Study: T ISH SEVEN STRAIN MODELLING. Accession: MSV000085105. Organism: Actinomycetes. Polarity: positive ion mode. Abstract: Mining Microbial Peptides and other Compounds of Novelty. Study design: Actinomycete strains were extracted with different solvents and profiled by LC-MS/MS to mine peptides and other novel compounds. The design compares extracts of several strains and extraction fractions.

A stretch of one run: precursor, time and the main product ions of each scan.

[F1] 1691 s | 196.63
[53.20, 10]
[55.34, 57]
[60.94, 10]
[73.57, 24]
[73.58, 40]
[73.59, 12]
[83.00, 16]
[87.37, 11]
[87.39, 18]
[87.42, 11]
[89.93, 11]
[97.97, 8]
[138.01, 9]
[182.86, 9]
[183.44, 11]
[183.51, 11]
[196.55, 36]
[196.58, 34]
[196.63, 100]
[196.66, 13]
[196.68, 22]
[196.71, 41]

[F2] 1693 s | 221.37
[66.99, 3]
[73.57, 12]
[83.00, 6]
[87.37, 3]
[87.39, 7]
[87.42, 4]
[100.19, 3]
[144.39, 3]
[182.71, 3]
[183.28, 3]
[196.53, 4]
[196.55, 10]
[196.58, 8]
[196.63, 31]
[196.68, 6]
[196.71, 11]
[196.81, 3]
[201.93, 16]
[202.01, 56]
[202.09, 14]
[221.37, 100]
[221.41, 4]

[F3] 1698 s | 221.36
[73.57, 6]
[73.58, 12]
[73.59, 4]
[83.00, 6]
[87.37, 5]
[87.39, 7]
[87.41, 4]
[89.92, 3]
[90.79, 3]
[96.96, 3]
[113.74, 3]
[114.62, 3]
[120.24, 3]
[196.55, 9]
[196.58, 7]
[196.63, 32]
[196.68, 5]
[196.71, 10]
[201.92, 15]
[202.01, 56]
[202.09, 16]
[221.36, 100]

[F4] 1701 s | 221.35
[61.30, 3]
[73.57, 16]
[73.59, 3]
[83.00, 5]
[87.37, 3]
[87.39, 6]
[87.42, 3]
[104.62, 3]
[136.89, 3]
[183.42, 3]
[196.55, 9]
[196.58, 6]
[196.60, 3]
[196.63, 32]
[196.68, 6]
[196.71, 10]
[196.73, 3]
[196.80, 3]
[201.92, 16]
[202.01, 54]
[202.09, 15]
[221.35, 100]

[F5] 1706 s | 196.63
[55.33, 46]
[66.02, 7]
[73.57, 43]
[83.00, 17]
[86.86, 8]
[87.39, 20]
[89.91, 9]
[94.88, 8]
[138.00, 8]
[146.81, 8]
[196.55, 30]
[196.63, 100]
[196.71, 33]

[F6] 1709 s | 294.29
[83.00, 7]
[87.39, 7]
[87.42, 3]
[87.44, 3]
[176.52, 3]
[183.48, 4]
[191.17, 3]
[196.55, 10]
[196.59, 7]
[196.60, 3]
[196.64, 33]
[196.68, 6]
[196.72, 11]
[201.93, 16]
[202.01, 57]
[202.09, 15]
[202.17, 3]
[221.33, 100]
[221.39, 3]
[232.91, 2]
[294.24, 45]
[294.28, 10]

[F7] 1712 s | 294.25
[73.55, 4]
[73.56, 12]
[82.99, 6]
[87.37, 3]
[87.39, 7]
[87.42, 3]
[102.17, 3]
[182.76, 3]
[196.53, 4]
[196.55, 8]
[196.58, 9]
[196.63, 33]
[196.68, 7]
[196.71, 9]
[201.93, 15]
[202.01, 57]
[202.09, 15]
[221.31, 4]
[221.34, 100]
[294.20, 9]
[294.25, 38]
[294.30, 6]

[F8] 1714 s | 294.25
[73.56, 14]
[78.51, 3]
[82.99, 6]
[87.39, 5]
[129.10, 3]
[139.88, 4]
[140.50, 4]
[156.38, 3]
[183.49, 3]
[196.55, 10]
[196.63, 32]
[196.71, 10]
[202.01, 57]
[214.78, 2]
[221.34, 100]
[294.25, 45]

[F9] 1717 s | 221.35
[73.57, 17]
[81.66, 3]
[82.99, 8]
[87.37, 4]
[87.39, 8]
[87.48, 3]
[126.09, 3]
[127.96, 3]
[183.27, 3]
[183.48, 4]
[196.55, 10]
[196.58, 6]
[196.63, 33]
[196.68, 6]
[196.71, 9]
[201.92, 15]
[202.01, 57]
[202.09, 15]
[214.05, 3]
[221.29, 3]
[221.30, 3]
[221.35, 100]

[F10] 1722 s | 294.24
[73.56, 14]
[82.99, 6]
[87.39, 5]
[88.96, 2]
[110.10, 3]
[129.58, 2]
[139.02, 2]
[160.92, 3]
[172.89, 2]
[175.05, 2]
[194.35, 3]
[196.55, 9]
[196.63, 32]
[196.71, 10]
[202.01, 57]
[202.09, 15]
[221.34, 100]
[260.32, 2]
[277.96, 3]
[294.24, 48]

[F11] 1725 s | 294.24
[73.56, 15]
[80.98, 2]
[82.99, 5]
[87.39, 8]
[94.57, 3]
[124.96, 2]
[157.85, 2]
[183.15, 2]
[188.03, 2]
[196.55, 10]
[196.63, 33]
[196.71, 10]
[201.92, 13]
[202.01, 56]
[221.34, 100]
[287.80, 2]
[294.23, 48]

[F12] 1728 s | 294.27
[73.57, 6]
[73.57, 14]
[82.99, 4]
[87.39, 6]
[87.41, 3]
[89.89, 4]
[183.49, 3]
[196.55, 10]
[196.58, 8]
[196.63, 32]
[196.68, 8]
[196.71, 9]
[201.92, 16]
[201.98, 4]
[202.01, 57]
[202.09, 16]
[221.33, 6]
[221.35, 100]
[294.22, 4]
[294.25, 12]
[294.29, 45]
[294.38, 3]

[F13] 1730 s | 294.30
[73.57, 11]
[82.99, 5]
[87.37, 3]
[87.39, 6]
[87.41, 4]
[89.89, 3]
[140.45, 3]
[182.83, 3]
[183.48, 4]
[196.55, 11]
[196.58, 7]
[196.63, 33]
[196.68, 5]
[196.71, 10]
[201.93, 16]
[202.01, 56]
[202.09, 16]
[221.34, 100]
[221.37, 4]
[294.25, 22]
[294.28, 37]
[294.39, 3]

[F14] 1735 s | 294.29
[72.08, 2]
[73.57, 16]
[77.91, 2]
[82.99, 4]
[87.39, 6]
[101.38, 3]
[120.96, 2]
[171.07, 2]
[183.42, 4]
[196.55, 11]
[196.63, 33]
[196.71, 10]
[201.93, 15]
[202.01, 56]
[202.09, 15]
[221.35, 100]
[294.29, 47]

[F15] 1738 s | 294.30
[73.57, 14]
[83.00, 6]
[87.39, 7]
[106.09, 2]
[114.62, 3]
[115.38, 3]
[128.17, 2]
[156.87, 2]
[183.49, 4]
[196.55, 10]
[196.63, 33]
[196.71, 9]
[202.01, 57]
[221.36, 100]
[294.30, 46]

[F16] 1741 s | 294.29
[73.58, 14]
[83.00, 5]
[87.39, 7]
[95.23, 3]
[139.95, 2]
[163.84, 2]
[183.43, 3]
[196.50, 3]
[196.55, 12]
[196.63, 32]
[196.71, 10]
[202.01, 57]
[221.35, 100]
[234.29, 2]
[294.31, 49]

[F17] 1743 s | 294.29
[83.00, 6]
[87.37, 3]
[87.39, 6]
[87.42, 3]
[183.50, 3]
[196.55, 11]
[196.58, 8]
[196.60, 4]
[196.63, 32]
[196.68, 5]
[196.71, 11]
[201.93, 14]
[202.01, 55]
[202.09, 16]
[202.17, 3]
[221.33, 5]
[221.35, 100]
[221.38, 4]
[248.80, 3]
[289.54, 3]
[294.28, 42]
[294.31, 18]

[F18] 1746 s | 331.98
[87.39, 7]
[87.41, 4]
[93.05, 2]
[183.50, 4]
[196.55, 9]
[196.63, 34]
[196.71, 9]
[197.33, 2]
[200.19, 2]
[201.93, 16]
[202.01, 57]
[221.34, 100]
[225.83, 2]
[294.31, 45]
[312.04, 3]
[332.00, 18]

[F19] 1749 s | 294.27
[73.56, 4]
[73.57, 3]
[73.57, 15]
[83.00, 6]
[87.38, 3]
[87.39, 7]
[87.42, 3]
[147.68, 3]
[183.50, 3]
[196.55, 9]
[196.58, 8]
[196.63, 32]
[196.68, 7]
[196.71, 10]
[201.66, 3]
[201.93, 16]
[202.01, 57]
[202.09, 17]
[221.33, 100]
[221.35, 6]
[294.22, 5]
[294.27, 46]

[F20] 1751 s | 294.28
[75.49, 3]
[83.00, 6]
[87.39, 5]
[97.83, 2]
[148.53, 2]
[196.55, 9]
[196.63, 31]
[196.71, 11]
[202.01, 55]
[221.35, 100]
[249.72, 2]
[270.85, 3]
[291.07, 2]
[294.28, 46]

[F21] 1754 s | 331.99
[83.00, 7]
[87.39, 7]
[97.37, 3]
[129.90, 3]
[183.44, 3]
[183.51, 3]
[196.51, 3]
[196.56, 9]
[196.59, 9]
[196.64, 34]
[196.69, 7]
[196.72, 10]
[201.93, 17]
[202.01, 56]
[202.09, 14]
[221.35, 100]
[221.37, 6]
[242.86, 3]
[294.24, 45]
[294.33, 3]
[312.03, 3]
[331.98, 19]

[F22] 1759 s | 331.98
[82.99, 6]
[87.39, 5]
[183.59, 3]
[196.55, 9]
[196.63, 31]
[196.71, 10]
[202.01, 58]
[202.09, 14]
[221.33, 100]
[238.17, 2]
[268.81, 3]
[270.88, 2]
[294.31, 44]
[312.03, 5]
[331.97, 18]

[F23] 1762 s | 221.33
[55.35, 3]
[73.57, 16]
[73.58, 3]
[74.57, 3]
[83.00, 5]
[84.67, 3]
[86.87, 3]
[87.39, 7]
[87.42, 4]
[139.03, 3]
[196.50, 3]
[196.53, 3]
[196.55, 9]
[196.58, 8]
[196.63, 32]
[196.68, 6]
[196.71, 11]
[197.01, 3]
[201.93, 16]
[202.01, 55]
[202.10, 14]
[221.33, 100]

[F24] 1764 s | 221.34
[51.97, 3]
[73.58, 17]
[82.99, 6]
[87.39, 6]
[96.13, 3]
[100.88, 2]
[105.86, 2]
[120.02, 2]
[151.83, 2]
[182.80, 3]
[183.52, 3]
[196.55, 10]
[196.63, 34]
[196.71, 9]
[202.01, 56]
[221.34, 100]

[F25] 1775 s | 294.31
[73.57, 5]
[73.58, 14]
[82.99, 6]
[87.37, 3]
[87.39, 5]
[102.62, 3]
[141.44, 3]
[178.77, 3]
[183.53, 3]
[196.54, 4]
[196.55, 10]
[196.58, 8]
[196.63, 31]
[196.68, 4]
[196.71, 11]
[201.93, 15]
[202.01, 57]
[202.10, 15]
[221.31, 8]
[221.34, 100]
[294.30, 46]
[294.36, 4]

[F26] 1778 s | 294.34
[73.57, 12]
[83.00, 5]
[87.37, 4]
[87.39, 6]
[87.42, 3]
[139.97, 3]
[183.54, 3]
[185.30, 3]
[196.54, 3]
[196.56, 9]
[196.59, 8]
[196.64, 33]
[196.68, 6]
[196.72, 11]
[196.77, 3]
[201.93, 16]
[202.01, 56]
[202.10, 17]
[221.35, 100]
[221.43, 3]
[294.29, 45]
[294.32, 13]

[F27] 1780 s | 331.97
[82.99, 6]
[87.39, 7]
[89.94, 3]
[97.76, 3]
[163.89, 3]
[196.55, 11]
[196.59, 8]
[196.64, 32]
[196.68, 6]
[196.71, 10]
[201.93, 15]
[202.01, 54]
[202.10, 16]
[202.18, 3]
[221.34, 6]
[221.36, 100]
[294.27, 47]
[294.30, 9]
[294.36, 4]
[302.61, 3]
[312.03, 3]
[331.97, 19]

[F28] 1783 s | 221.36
[55.23, 3]
[73.57, 13]
[83.00, 5]
[87.39, 7]
[99.32, 3]
[111.14, 2]
[138.08, 3]
[172.18, 2]
[183.53, 4]
[196.55, 10]
[196.63, 34]
[196.71, 10]
[202.01, 58]
[221.36, 100]

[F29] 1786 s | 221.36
[50.75, 3]
[73.57, 14]
[83.00, 5]
[84.25, 3]
[87.39, 6]
[110.14, 2]
[150.82, 3]
[165.30, 3]
[196.56, 10]
[196.64, 32]
[196.72, 9]
[202.01, 56]
[221.36, 100]

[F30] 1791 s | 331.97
[82.99, 5]
[87.39, 6]
[94.46, 3]
[128.09, 2]
[140.38, 3]
[141.94, 2]
[183.52, 3]
[196.55, 9]
[196.63, 31]
[196.71, 10]
[202.01, 56]
[221.36, 100]
[294.28, 46]
[331.98, 18]

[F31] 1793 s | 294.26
[82.99, 5]
[87.37, 3]
[87.39, 7]
[87.42, 4]
[89.90, 3]
[97.85, 3]
[183.51, 3]
[186.85, 3]
[196.55, 10]
[196.58, 7]
[196.63, 31]
[196.68, 5]
[196.71, 9]
[196.73, 3]
[196.76, 4]
[201.92, 16]
[202.01, 55]
[202.09, 17]
[221.36, 100]
[260.89, 3]
[294.27, 38]
[294.35, 4]

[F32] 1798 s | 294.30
[81.07, 2]
[82.99, 7]
[87.39, 6]
[93.49, 3]
[129.98, 3]
[140.84, 2]
[165.87, 3]
[183.50, 3]
[196.55, 10]
[196.63, 33]
[196.71, 10]
[202.01, 56]
[221.35, 100]
[286.05, 3]
[294.30, 46]

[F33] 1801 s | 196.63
[55.34, 51]
[67.97, 7]
[73.57, 50]
[74.94, 8]
[83.00, 13]
[87.37, 11]
[87.39, 21]
[87.42, 9]
[89.90, 8]
[96.54, 7]
[97.67, 9]
[104.03, 7]
[117.25, 7]
[154.56, 8]
[192.38, 7]
[196.54, 9]
[196.55, 29]
[196.58, 25]
[196.63, 100]
[196.68, 17]
[196.71, 34]
[196.79, 9]

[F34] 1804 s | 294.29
[73.57, 11]
[83.00, 6]
[87.38, 3]
[87.39, 5]
[87.40, 3]
[87.41, 3]
[111.49, 2]
[183.28, 2]
[196.50, 3]
[196.53, 4]
[196.55, 10]
[196.58, 9]
[196.63, 32]
[196.64, 7]
[196.68, 6]
[196.71, 11]
[201.93, 17]
[202.01, 59]
[202.09, 16]
[221.36, 100]
[249.31, 3]
[294.27, 41]

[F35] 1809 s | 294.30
[73.57, 14]
[82.99, 6]
[87.39, 8]
[90.13, 3]
[155.90, 3]
[183.49, 4]
[196.55, 10]
[196.63, 32]
[196.71, 10]
[202.01, 56]
[217.13, 3]
[221.33, 100]
[294.27, 45]

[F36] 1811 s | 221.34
[56.84, 3]
[70.38, 3]
[73.58, 17]
[73.58, 3]
[82.99, 6]
[87.37, 4]
[87.39, 7]
[111.91, 3]
[156.92, 3]
[183.49, 3]
[189.45, 3]
[190.59, 3]
[196.55, 12]
[196.58, 7]
[196.63, 33]
[196.68, 6]
[196.71, 10]
[201.92, 15]
[202.01, 54]
[202.09, 16]
[221.35, 100]
[221.37, 5]

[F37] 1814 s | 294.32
[73.58, 12]
[79.95, 2]
[80.57, 3]
[82.99, 7]
[87.39, 7]
[93.11, 2]
[97.19, 3]
[109.92, 2]
[183.06, 3]
[196.55, 10]
[196.63, 32]
[196.71, 10]
[202.01, 57]
[221.35, 100]
[241.95, 2]
[294.33, 44]

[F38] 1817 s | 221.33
[54.02, 2]
[73.58, 14]
[82.99, 5]
[87.39, 6]
[150.26, 3]
[196.55, 11]
[196.63, 32]
[196.71, 10]
[202.01, 58]
[221.33, 100]

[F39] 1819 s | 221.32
[53.21, 3]
[66.83, 3]
[73.58, 16]
[82.99, 5]
[87.37, 4]
[87.39, 6]
[88.74, 3]
[96.13, 3]
[148.97, 3]
[178.54, 3]
[196.50, 3]
[196.55, 8]
[196.58, 9]
[196.63, 32]
[196.68, 6]
[196.71, 9]
[196.73, 4]
[201.92, 16]
[202.01, 56]
[202.09, 16]
[202.18, 3]
[221.33, 100]

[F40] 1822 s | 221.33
[73.58, 16]
[75.68, 3]
[82.99, 6]
[87.37, 3]
[87.39, 5]
[87.41, 3]
[89.92, 4]
[121.30, 3]
[163.88, 3]
[183.41, 3]
[183.48, 3]
[196.53, 4]
[196.55, 11]
[196.58, 8]
[196.63, 34]
[196.66, 4]
[196.68, 5]
[196.71, 12]
[201.92, 15]
[202.01, 56]
[202.09, 15]
[221.33, 100]

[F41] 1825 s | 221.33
[73.58, 11]
[79.93, 3]
[82.99, 6]
[87.39, 7]
[91.48, 3]
[99.75, 3]
[105.12, 2]
[105.90, 2]
[173.13, 3]
[183.06, 3]
[183.48, 3]
[196.55, 10]
[196.63, 33]
[196.71, 11]
[202.01, 57]
[202.09, 15]
[221.33, 100]

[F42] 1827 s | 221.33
[55.10, 3]
[73.57, 16]
[82.99, 4]
[84.87, 2]
[87.39, 7]
[89.79, 3]
[101.14, 2]
[137.90, 2]
[183.41, 3]
[196.54, 9]
[196.62, 32]
[196.70, 10]
[202.01, 57]
[221.33, 100]

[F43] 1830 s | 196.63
[55.33, 53]
[73.57, 43]
[82.99, 20]
[87.39, 17]
[117.40, 9]
[130.98, 8]
[138.00, 9]
[140.45, 10]
[146.87, 8]
[161.10, 8]
[196.63, 100]
[196.71, 34]

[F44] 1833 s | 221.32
[73.57, 6]
[73.58, 16]
[82.99, 5]
[87.39, 6]
[87.42, 5]
[104.92, 3]
[135.57, 3]
[138.00, 3]
[183.41, 3]
[183.48, 5]
[196.53, 4]
[196.55, 9]
[196.58, 9]
[196.63, 32]
[196.68, 7]
[196.71, 12]
[201.92, 15]
[202.01, 57]
[202.09, 16]
[221.29, 4]
[221.32, 100]
[221.35, 5]

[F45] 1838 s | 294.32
[73.57, 5]
[73.58, 15]
[82.99, 6]
[85.57, 3]
[87.37, 3]
[87.39, 7]
[137.44, 3]
[155.73, 3]
[156.84, 3]
[196.55, 10]
[196.58, 6]
[196.59, 3]
[196.62, 31]
[196.67, 5]
[196.70, 10]
[201.92, 15]
[202.01, 57]
[202.09, 14]
[221.33, 100]
[294.27, 7]
[294.31, 49]
[294.34, 7]

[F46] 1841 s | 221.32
[67.08, 2]
[73.58, 16]
[82.99, 5]
[87.39, 8]
[87.41, 3]
[89.89, 3]
[102.10, 3]
[129.10, 3]
[148.94, 3]
[169.91, 3]
[183.48, 4]
[196.55, 9]
[196.63, 32]
[196.71, 11]
[202.01, 55]
[221.32, 100]

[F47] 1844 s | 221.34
[73.58, 14]
[83.00, 6]
[87.39, 7]
[89.89, 3]
[92.10, 3]
[183.48, 3]
[196.50, 3]
[196.55, 10]
[196.63, 32]
[196.71, 11]
[202.01, 57]
[221.34, 100]

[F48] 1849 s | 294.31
[82.79, 3]
[83.00, 5]
[87.39, 7]
[87.41, 4]
[89.57, 3]
[101.59, 3]
[183.48, 3]
[196.55, 10]
[196.58, 7]
[196.63, 31]
[196.65, 5]
[196.71, 9]
[200.93, 3]
[201.93, 15]
[201.99, 4]
[202.01, 56]
[202.03, 3]
[202.09, 14]
[202.18, 4]
[216.99, 3]
[221.35, 100]
[294.30, 45]

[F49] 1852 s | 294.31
[73.58, 14]
[83.00, 6]
[87.39, 5]
[183.47, 4]
[196.55, 10]
[196.63, 32]
[196.71, 8]
[198.24, 3]
[202.01, 58]
[202.36, 3]
[210.99, 2]
[221.36, 100]
[249.85, 2]
[294.31, 46]

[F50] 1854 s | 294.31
[73.58, 16]
[83.00, 6]
[87.39, 8]
[87.41, 3]
[183.41, 4]
[196.53, 4]
[196.55, 10]
[196.58, 7]
[196.60, 4]
[196.63, 35]
[196.68, 6]
[196.71, 10]
[196.73, 4]
[197.07, 3]
[201.84, 3]
[201.93, 16]
[202.01, 56]
[202.09, 16]
[221.35, 100]
[294.27, 4]
[294.31, 48]
[294.36, 5]

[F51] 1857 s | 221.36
[73.58, 15]
[83.00, 6]
[87.39, 8]
[101.32, 3]
[104.93, 3]
[110.00, 2]
[114.88, 2]
[175.08, 2]
[183.47, 3]
[196.55, 9]
[196.63, 33]
[196.71, 10]
[202.01, 60]
[202.09, 18]
[215.03, 2]
[221.36, 100]

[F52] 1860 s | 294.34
[73.58, 16]
[83.00, 6]
[87.39, 7]
[103.88, 2]
[115.06, 2]
[138.01, 3]
[163.97, 2]
[182.69, 3]
[183.48, 4]
[196.55, 12]
[196.63, 33]
[196.71, 10]
[199.16, 2]
[201.92, 15]
[202.01, 57]
[221.37, 100]
[226.37, 3]
[294.32, 48]

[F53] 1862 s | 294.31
[73.57, 7]
[73.58, 15]
[83.00, 6]
[87.39, 6]
[87.41, 5]
[145.00, 3]
[183.40, 3]
[196.53, 4]
[196.55, 10]
[196.58, 10]
[196.60, 4]
[196.63, 32]
[196.68, 5]
[196.71, 9]
[196.79, 3]
[201.92, 16]
[202.00, 57]
[202.09, 17]
[202.17, 3]
[213.84, 3]
[221.35, 100]
[294.31, 47]

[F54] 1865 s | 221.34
[62.40, 3]
[62.96, 3]
[66.93, 2]
[73.58, 16]
[83.00, 6]
[87.39, 7]
[101.14, 2]
[160.21, 3]
[168.97, 2]
[196.55, 9]
[196.63, 32]
[196.71, 11]
[202.01, 57]
[210.23, 2]
[221.34, 100]

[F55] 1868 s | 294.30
[73.57, 13]
[82.99, 7]
[87.39, 6]
[89.66, 3]
[140.35, 3]
[183.47, 3]
[196.53, 4]
[196.55, 10]
[196.58, 9]
[196.63, 32]
[196.65, 5]
[196.68, 6]
[196.71, 9]
[196.74, 3]
[201.92, 13]
[201.99, 4]
[202.01, 57]
[202.09, 15]
[202.17, 3]
[221.34, 100]
[294.23, 3]
[294.30, 47]

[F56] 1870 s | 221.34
[73.57, 3]
[73.57, 4]
[73.58, 14]
[83.00, 5]
[87.39, 6]
[87.40, 3]
[89.88, 3]
[183.40, 3]
[183.47, 4]
[196.55, 9]
[196.58, 8]
[196.63, 33]
[196.66, 4]
[196.68, 6]
[196.71, 10]
[201.92, 15]
[201.98, 5]
[202.00, 56]
[202.03, 4]
[202.09, 15]
[221.34, 100]
[221.66, 3]

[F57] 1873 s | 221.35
[56.07, 2]
[70.91, 2]
[73.56, 15]
[83.00, 7]
[87.39, 5]
[99.33, 3]
[116.14, 3]
[138.01, 3]
[173.08, 3]
[183.26, 3]
[196.54, 10]
[196.62, 32]
[196.70, 10]
[202.01, 57]
[221.35, 100]

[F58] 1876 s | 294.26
[73.57, 15]
[82.99, 5]
[87.39, 6]
[167.29, 3]
[183.25, 3]
[196.54, 12]
[196.62, 34]
[196.70, 11]
[202.00, 55]
[221.35, 100]
[221.38, 3]
[267.72, 3]
[294.27, 47]

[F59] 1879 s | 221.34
[53.98, 2]
[73.57, 12]
[83.00, 7]
[87.39, 7]
[98.98, 3]
[140.45, 3]
[165.00, 2]
[183.26, 4]
[184.23, 2]
[196.55, 9]
[196.63, 32]
[196.71, 10]
[202.00, 56]
[202.19, 3]
[218.23, 2]
[221.34, 100]

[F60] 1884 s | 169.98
[55.33, 8]
[59.55, 1]
[70.96, 20]
[71.83, 1]
[72.94, 2]
[73.56, 1]
[73.57, 2]
[73.57, 6]
[74.29, 2]
[82.97, 1]
[83.00, 3]
[87.36, 3]
[87.39, 4]
[87.41, 2]
[89.94, 4]
[110.99, 2]
[111.98, 51]
[113.96, 3]
[127.97, 4]
[128.95, 100]
[129.02, 2]
[145.65, 1]

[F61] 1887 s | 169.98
[50.49, 1]
[55.18, 1]
[55.33, 7]
[70.96, 17]
[72.94, 3]
[73.56, 1]
[73.57, 4]
[73.58, 4]
[82.99, 2]
[87.37, 1]
[87.39, 3]
[89.94, 3]
[98.95, 2]
[111.98, 54]
[113.96, 3]
[115.24, 1]
[119.02, 1]
[127.97, 7]
[128.95, 100]
[129.01, 1]
[129.06, 1]
[129.59, 1]

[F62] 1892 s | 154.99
[53.75, 1]
[55.33, 12]
[57.03, 1]
[57.56, 1]
[69.34, 2]
[72.94, 6]
[73.58, 12]
[74.89, 2]
[82.99, 4]
[85.57, 2]
[87.39, 6]
[92.17, 2]
[96.47, 2]
[112.11, 2]
[113.96, 100]
[129.94, 2]
[147.69, 2]

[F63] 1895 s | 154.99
[50.39, 2]
[52.04, 2]
[54.29, 2]
[55.33, 13]
[69.63, 2]
[72.94, 9]
[73.57, 12]
[73.58, 3]
[81.44, 2]
[82.99, 5]
[87.36, 2]
[87.38, 2]
[87.39, 6]
[87.41, 3]
[87.46, 2]
[90.01, 2]
[91.97, 2]
[113.25, 2]
[113.96, 100]
[114.02, 2]
[131.45, 2]
[144.68, 2]
